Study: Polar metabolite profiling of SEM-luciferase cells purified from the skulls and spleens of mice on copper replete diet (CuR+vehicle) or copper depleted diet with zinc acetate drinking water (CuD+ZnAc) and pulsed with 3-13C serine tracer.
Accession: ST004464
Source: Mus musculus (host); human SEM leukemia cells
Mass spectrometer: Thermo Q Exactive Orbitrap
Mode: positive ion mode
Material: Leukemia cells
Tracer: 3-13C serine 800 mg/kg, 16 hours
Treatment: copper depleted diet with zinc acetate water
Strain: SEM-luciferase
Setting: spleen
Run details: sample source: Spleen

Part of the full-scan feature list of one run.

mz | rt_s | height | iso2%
170.057 | 483 | 4.7e5 | -
405.078 | 483 | 4.0e5 | -
431.054 | 483 | 2.9e5 | -
788.583 | 483 | 2.8e5 | -
298.028 | 483 | 2.5e5 | -
173.055 | 483 | 2.5e5 | -
236.973 | 483 | 2.4e5 | -
409.067 | 483 | 2.3e5 | -
210.195 | 483 | 2.1e5 | -
254.102 | 483 | 2.1e5 | -
403.063 | 483 | 2.1e5 | -
287.028 | 483 | 1.9e5 | -
396.092 | 483 | 1.8e5 | -
247.160 | 483 | 1.7e5 | -
116.143 | 483 | 1.4e5 | -
350.289 | 483 | 1.3e5 | -
136.112 | 483 | 1.2e5 | -
200.127 | 483 | 1.1e5 | -
230.023 | 484 | 5.9e5 | -
269.019 | 484 | 3.9e5 | -
204.042 | 484 | 3.5e5 | -
626.945 | 484 | 3.3e5 | -
147.081 | 484 | 3.2e5 | -
154.100 | 484 | 2.4e5 | -
207.046 | 484 | 2.4e5 | -
118.049 | 484 | 2.4e5 | -
179.063 | 484 | 2.3e5 | -
132.101 | 484 | 2.2e5 | -
273.050 | 484 | 2.0e5 | -
406.093 | 484 | 1.9e5 | -
415.006 | 484 | 1.9e5 | -
420.062 | 484 | 1.7e5 | -
432.030 | 484 | 1.6e5 | -
147.124 | 484 | 1.6e5 | -
512.383 | 484 | 1.5e5 | -
326.994 | 484 | 1.3e5 | -
284.088 | 484 | 1.2e5 | -
367.131 | 484 | 1.2e5 | -
262.084 | 484 | 1.2e5 | -
278.078 | 485 | 6.3e5 | -
